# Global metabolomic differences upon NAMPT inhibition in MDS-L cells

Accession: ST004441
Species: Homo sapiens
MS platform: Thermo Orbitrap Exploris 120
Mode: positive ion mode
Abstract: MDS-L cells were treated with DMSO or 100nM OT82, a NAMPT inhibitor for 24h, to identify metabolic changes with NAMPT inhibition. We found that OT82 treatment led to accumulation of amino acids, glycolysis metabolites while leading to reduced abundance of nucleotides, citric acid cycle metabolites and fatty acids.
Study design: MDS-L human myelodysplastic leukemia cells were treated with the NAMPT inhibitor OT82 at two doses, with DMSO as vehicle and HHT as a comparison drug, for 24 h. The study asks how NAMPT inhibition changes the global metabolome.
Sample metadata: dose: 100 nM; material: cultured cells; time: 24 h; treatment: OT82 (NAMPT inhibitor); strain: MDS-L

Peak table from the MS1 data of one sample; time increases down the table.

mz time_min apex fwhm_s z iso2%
176.106 2.94 3.4e4 2 - -
110.522 2.95 3.9e4 3 - -
540.447 2.96 1.5e5 4 1 -
682.400 2.96 3.4e4 2 1 -
659.324 2.96 2.6e4 2 - -
496.421 2.97 1.6e5 4 1 -
545.403 2.97 1.1e5 4 1 -
501.377 2.97 2.2e5 4 1 -
524.452 2.97 5.5e4 4 - -
99.055 2.97 3.6e5 1 - -
111.092 2.97 1.1e5 3 - -
95.061 2.97 4.9e4 2 - -
256.264 2.97 2.9e4 2 - -
85.076 2.98 4.9e5 2 - -
113.071 2.98 4.0e5 5 - -
457.350 2.98 3.9e5 4 1 5
83.061 2.98 3.5e5 2 - -
87.092 2.98 2.2e5 2 - -
128.118 2.98 1.9e5 2 - -
452.395 2.98 1.3e5 4 1 -
126.103 2.98 1.0e5 2 - -
163.098 2.98 7.8e4 2 - -
480.426 2.98 6.4e4 4 1 -
153.113 2.98 5.9e4 2 - -
110.071 2.98 5.2e4 2 - -
167.129 2.98 3.5e4 2 - -
155.129 2.98 3.3e4 2 - -
140.118 2.98 3.3e4 3 - -
70.065 2.98 3.2e4 1 - -
101.108 2.98 2.7e4 3 - -
436.400 2.98 1.8e5 4 1 -
391.342 2.98 3.4e4 4 1 -
113.107 2.99 9.5e4 3 - -
112.087 2.99 8.9e4 2 - -
99.092 2.99 5.4e4 3 - -
110.522 2.99 4.7e4 1 - -
114.103 2.99 3.4e4 4 - -
125.107 2.99 2.9e4 3 - -
413.324 3.00 3.5e5 4 1 3
408.369 3.00 1.5e5 4 1 -
369.298 3.00 4.2e5 4 1 3
392.374 3.00 3.0e5 4 1 -
364.342 3.00 9.1e4 5 1 -
174.128 3.01 1.3e5 6 - -
325.271 3.01 1.2e5 3 1 -
96.068 3.04 2.9e4 4 - -
659.288 3.06 6.7e4 2 1 -
700.314 3.06 5.8e4 2 1 -
682.364 3.06 5.0e4 2 1 -
99.055 3.06 2.5e5 2 - -
123.079 3.06 7.2e4 4 - -
163.098 3.07 9.6e4 2 - -
113.107 3.07 9.1e4 3 - -
98.071 3.07 5.5e4 7 - -
167.129 3.07 5.5e4 2 - -
155.129 3.07 5.3e4 2 - -
110.522 3.07 4.1e4 6 - -
114.103 3.07 3.3e4 2 - -
152.118 3.07 3.1e4 2 - -
140.118 3.07 2.7e4 3 - -
151.098 3.07 2.7e4 1 - -
160.074 3.07 2.6e4 3 - -
408.309 3.08 2.4e5 2 1 -
431.384 3.08 9.6e4 2 1 -
226.180 3.08 5.4e4 3 1 -
376.319 3.08 5.3e4 2 1 -
145.170 3.09 1.7e5 34 - -
100.112 3.09 1.4e5 61 1 -
250.178 3.09 4.4e4 15 - -
111.020 3.10 1.1e5 9 - -
80.037 3.10 2.8e5 62 - -
87.092 3.11 2.2e5 2 - -
128.118 3.11 1.8e5 2 - -
123.079 3.11 1.1e5 2 - -
111.092 3.11 8.6e4 2 - -
112.087 3.11 7.5e4 2 - -
70.065 3.11 4.0e4 2 - -
138.103 3.11 3.2e4 2 - -
101.108 3.11 2.8e4 2 - -
99.055 3.12 3.6e5 2 - -
83.061 3.12 3.6e5 2 - -
140.082 3.12 1.2e5 2 - -
126.103 3.12 1.1e5 2 - -
97.076 3.12 7.9e4 2 - -
110.071 3.12 7.5e4 2 - -
122.071 3.12 5.7e4 2 - -
505.415 3.12 2.8e4 2 1 -
408.309 3.15 1.2e5 2 1 -
228.196 3.15 4.4e4 3 1 -
244.191 3.15 2.7e4 2 - -
103.956 3.16 7.1e4 2 - -
110.522 3.16 3.3e4 2 - -
85.076 3.18 3.6e5 2 - -
83.061 3.18 2.4e5 2 - -
111.020 3.20 1.2e5 5 - -
103.956 3.20 7.8e4 3 - -
126.103 3.23 1.4e5 3 - -
101.108 3.23 4.4e4 3 - -
140.118 3.23 3.8e4 3 - -
70.065 3.23 3.7e4 3 - -
83.061 3.24 4.7e5 1 - -
140.082 3.24 1.6e5 4 - -
98.071 3.24 1.1e5 2 - -
107.061 3.24 8.4e4 2 - -
122.071 3.24 6.5e4 4 - -
96.068 3.24 6.3e4 4 - -
101.035 3.24 5.0e4 3 - -
136.087 3.24 4.4e4 4 - -
131.082 3.24 2.8e4 3 - -
135.079 3.24 2.8e4 3 - -
129.066 3.24 2.7e4 2 - -
110.522 3.26 3.3e4 2 - -
649.125 3.27 9.3e4 2 1 34
656.227 3.28 2.9e5 2 1 36
103.956 3.28 8.3e4 10 - -
176.106 3.28 4.4e4 2 - -
161.082 3.28 4.0e4 2 - -
202.109 3.28 3.4e4 4 - -
160.074 3.28 3.4e4 2 - -
174.090 3.28 2.8e4 4 - -
628.195 3.28 1.4e5 3 1 31
174.128 3.29 1.2e5 14 - -
155.129 3.29 5.8e4 2 - -
167.129 3.29 5.3e4 2 - -
87.092 3.30 3.9e5 2 - -
123.079 3.30 3.6e5 1 - -
128.118 3.30 3.2e5 4 - -
140.082 3.30 2.3e5 2 - -
126.103 3.30 2.0e5 3 - -
163.098 3.30 1.9e5 2 - -
101.071 3.30 1.7e5 2 - -
97.076 3.30 1.6e5 1 - -
110.071 3.30 1.5e5 2 - -
111.092 3.30 1.5e5 1 - -
96.068 3.30 1.4e5 1 - -
95.061 3.30 1.3e5 1 - -
98.071 3.30 1.3e5 2 - -
122.071 3.30 1.3e5 2 - -
112.087 3.30 1.3e5 2 - -
107.061 3.30 1.1e5 1 - -
136.087 3.30 9.3e4 2 - -
108.068 3.30 6.9e4 1 - -
179.093 3.30 6.1e4 2 - -
149.082 3.30 5.5e4 2 - -
148.087 3.30 5.4e4 2 - -
101.035 3.30 5.4e4 2 - -
120.056 3.30 5.3e4 1 - -
131.082 3.30 5.0e4 2 - -
135.079 3.30 4.8e4 2 - -
82.053 3.30 4.8e4 1 - -
121.064 3.30 4.7e4 2 - -
109.076 3.30 3.8e4 1 - -
96.056 3.30 3.7e4 3 - -
74.060 3.30 3.1e4 2 - -
138.066 3.30 3.1e4 2 - -
202.109 3.31 3.1e4 2 - -
167.093 3.31 3.1e4 2 - -
175.098 3.31 2.6e4 4 - -
176.106 3.32 3.8e4 2 - -
161.082 3.32 3.6e4 2 - -
699.503 3.34 4.2e4 5 - -
87.092 3.34 3.9e5 2 - -
113.107 3.34 1.2e5 7 - -
107.061 3.34 8.8e4 3 - -
101.035 3.34 5.2e4 4 - -
140.118 3.34 4.6e4 6 - -
675.424 3.34 4.3e4 4 - -
142.134 3.34 3.0e4 2 - -
698.500 3.36 8.9e4 5 - -
97.076 3.37 1.9e5 2 - -
110.071 3.37 1.1e5 5 - -
122.071 3.37 1.1e5 2 - -
95.061 3.37 9.7e4 2 - -
153.113 3.37 9.2e4 6 - -
136.087 3.37 7.2e4 2 - -
70.065 3.37 6.8e4 2 - -
161.082 3.37 4.4e4 3 - -
135.079 3.37 3.5e4 2 - -
147.984 3.41 9.3e4 63 - -
727.534 3.41 3.0e4 7 1 -
111.020 3.41 1.1e5 11 - -
113.071 3.43 4.5e5 1 - -
83.061 3.43 4.0e5 1 - -
87.092 3.43 4.0e5 1 - -
111.092 3.43 1.3e5 1 - -
98.072 3.43 1.3e5 2 - -
113.107 3.43 1.3e5 1 - -
97.076 3.43 1.2e5 1 - -
163.098 3.43 1.1e5 1 - -
153.113 3.43 9.6e4 1 - -
107.061 3.43 8.0e4 1 - -
99.092 3.43 7.7e4 2 - -
95.061 3.43 7.0e4 1 - -
726.531 3.43 5.9e4 6 - -
138.103 3.43 5.9e4 2 - -
114.103 3.43 5.8e4 2 - -
167.129 3.43 5.5e4 1 - -
125.071 3.43 5.4e4 1 - -
179.093 3.43 4.6e4 2 - -
125.107 3.43 4.5e4 2 - -
